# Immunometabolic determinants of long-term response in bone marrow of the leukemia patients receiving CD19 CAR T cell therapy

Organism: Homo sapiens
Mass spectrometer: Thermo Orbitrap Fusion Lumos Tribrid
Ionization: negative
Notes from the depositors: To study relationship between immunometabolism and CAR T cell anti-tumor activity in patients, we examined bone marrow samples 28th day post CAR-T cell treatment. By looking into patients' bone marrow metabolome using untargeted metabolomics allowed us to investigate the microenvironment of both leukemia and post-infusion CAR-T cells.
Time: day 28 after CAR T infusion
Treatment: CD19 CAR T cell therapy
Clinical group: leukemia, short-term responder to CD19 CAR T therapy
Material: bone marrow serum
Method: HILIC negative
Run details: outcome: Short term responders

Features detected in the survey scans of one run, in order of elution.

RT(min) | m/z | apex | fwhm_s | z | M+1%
0.04 | 88.0040 | 1.5e5 | 7 | - | -
0.04 | 213.0557 | 1.5e5 | 2 | - | -
0.04 | 123.9020 | 9.2e4 | 3 | - | -
0.05 | 232.9755 | 1.4e6 | 10 | - | -
0.05 | 146.9660 | 7.3e5 | 5 | - | -
0.05 | 245.9837 | 3.9e5 | 46 | - | -
0.05 | 101.0608 | 3.8e5 | 3 | - | -
0.05 | 290.9688 | 3.6e5 | 8 | - | -
0.05 | 305.0821 | 2.9e5 | 2 | - | -
0.05 | 157.1234 | 2.7e5 | 3 | - | -
0.05 | 72.9931 | 2.7e5 | 17 | - | -
0.05 | 341.9661 | 2.6e5 | 18 | - | -
0.05 | 115.0036 | 2.3e5 | 46 | - | -
0.05 | 121.0444 | 2.2e5 | 36 | - | -
0.05 | 161.9137 | 2.0e5 | 11 | - | -
0.05 | 87.0451 | 1.8e5 | 3 | - | -
0.05 | 137.0244 | 1.5e5 | 50 | - | -
0.05 | 113.9940 | 1.4e5 | 2 | - | -
0.05 | 214.8799 | 1.3e5 | 2 | - | -
0.05 | 143.1077 | 1.2e5 | 4 | - | -
0.05 | 299.9578 | 1.2e5 | 7 | - | -
0.05 | 389.2910 | 1.1e5 | 6 | - | -
0.05 | 187.8611 | 1.0e5 | 8 | - | -
0.05 | 171.1391 | 1.0e5 | 5 | - | -
0.05 | 115.0764 | 9.7e4 | 7 | - | -
0.05 | 236.9713 | 8.5e4 | 11 | - | -
0.05 | 227.2017 | 1.1e6 | 4 | 1 | 16
0.05 | 269.2486 | 7.5e5 | 5 | 1 | 14
0.05 | 365.2674 | 6.9e5 | 5 | 1 | 20
0.05 | 268.9421 | 5.7e5 | 7 | - | -
0.05 | 337.2363 | 5.6e5 | 3 | 1 | 22
0.05 | 379.2522 | 4.7e5 | 3 | 1 | 17
0.05 | 351.2209 | 3.7e5 | 3 | - | -
0.05 | 241.2174 | 3.6e5 | 3 | - | -
0.05 | 311.2957 | 2.8e5 | 7 | 1 | 21
0.05 | 199.1703 | 1.9e5 | 5 | - | -
0.05 | 417.3226 | 1.5e5 | 8 | 1 | 23
0.05 | 221.0307 | 1.4e5 | 46 | - | -
0.05 | 114.0196 | 1.1e5 | 49 | - | -
0.05 | 271.9630 | 1.0e5 | 13 | - | -
0.05 | 213.1860 | 1.0e5 | 5 | - | -
0.05 | 310.9349 | 8.1e4 | 7 | - | -
0.05 | 375.2574 | 7.9e4 | 2 | - | -
0.05 | 115.9207 | 7.4e4 | 10 | - | -
0.06 | 232.9247 | 4.0e5 | 44 | - | -
0.06 | 208.9210 | 1.4e5 | 7 | - | -
0.06 | 292.8915 | 1.2e5 | 15 | - | -
0.06 | 178.2965 | 8.3e4 | 10 | - | -
0.07 | 263.9399 | 5.3e5 | 46 | 1 | 19
0.07 | 256.9611 | 3.0e5 | 32 | - | -
0.07 | 177.9031 | 1.2e5 | 40 | - | -
0.07 | 314.9281 | 1.0e5 | 35 | - | -
0.07 | 280.9975 | 8.7e4 | 7 | - | -
0.07 | 292.9786 | 8.6e4 | 10 | - | -
0.07 | 121.9440 | 8.1e4 | 44 | - | -
0.07 | 432.9538 | 7.9e4 | 11 | - | -
0.07 | 234.9211 | 7.8e4 | 25 | - | -
0.08 | 263.9497 | 3.8e5 | 44 | - | -
0.08 | 144.0455 | 2.6e5 | 50 | - | -
0.08 | 76.9700 | 1.6e5 | 48 | - | -
0.08 | 213.8798 | 1.4e5 | 19 | - | -
0.10 | 117.0193 | 9.1e4 | 49 | - | -
0.10 | 233.9785 | 7.3e4 | 10 | - | -
0.11 | 255.8222 | 1.7e5 | 17 | - | -
0.11 | 122.0328 | 9.8e4 | 50 | - | -
0.11 | 287.9754 | 9.5e4 | 42 | - | -
0.11 | 315.8334 | 7.5e4 | 13 | - | -
0.13 | 156.9909 | 9.6e4 | 49 | - | -
0.14 | 95.0251 | 2.4e5 | 53 | - | -
0.14 | 257.8192 | 1.9e5 | 16 | - | -
0.14 | 217.0423 | 1.4e5 | 48 | - | -
0.14 | 298.2469 | 7.6e4 | 47 | - | -
0.15 | 265.9468 | 1.4e5 | 44 | - | -
0.15 | 182.0320 | 1.1e5 | 48 | - | -
0.15 | 120.0165 | 8.8e4 | 50 | - | -
0.15 | 241.1810 | 7.6e4 | 45 | - | -
0.16 | 102.0098 | 3.4e5 | 2 | - | -
0.16 | 93.0094 | 1.7e5 | 10 | - | -
0.16 | 173.0042 | 7.9e4 | 43 | - | -
0.16 | 215.9600 | 7.8e4 | 15 | - | -
0.18 | 92.9280 | 1.2e5 | 43 | - | -
0.19 | 94.9251 | 9.1e4 | 42 | - | -
0.23 | 299.0748 | 9.0e4 | 48 | - | -
0.24 | 179.0381 | 5.4e5 | 49 | - | -
0.24 | 196.9943 | 3.1e5 | 46 | - | -
0.24 | 154.9474 | 1.7e5 | 45 | - | -
0.25 | 254.9611 | 1.2e5 | 42 | - | -
0.25 | 142.0203 | 1.4e5 | 53 | - | -
0.27 | 155.0018 | 1.2e6 | 49 | - | -
0.29 | 328.1684 | 9.2e4 | 44 | - | -
0.30 | 89.0261 | 1.3e5 | 51 | - | -
0.39 | 356.1716 | 1.4e5 | 44 | - | -
0.39 | 215.0924 | 8.9e4 | 48 | - | -
0.39 | 159.0663 | 7.4e4 | 45 | - | -
0.41 | 158.9118 | 1.3e5 | 50 | - | -
0.44 | 166.9937 | 8.1e4 | 50 | - | -
0.45 | 116.9724 | 1.4e5 | 47 | - | -
0.45 | 117.0557 | 1.1e5 | 48 | - | -
0.46 | 327.1908 | 8.0e4 | 49 | - | -
0.46 | 113.9889 | 2.9e5 | 55 | - | -
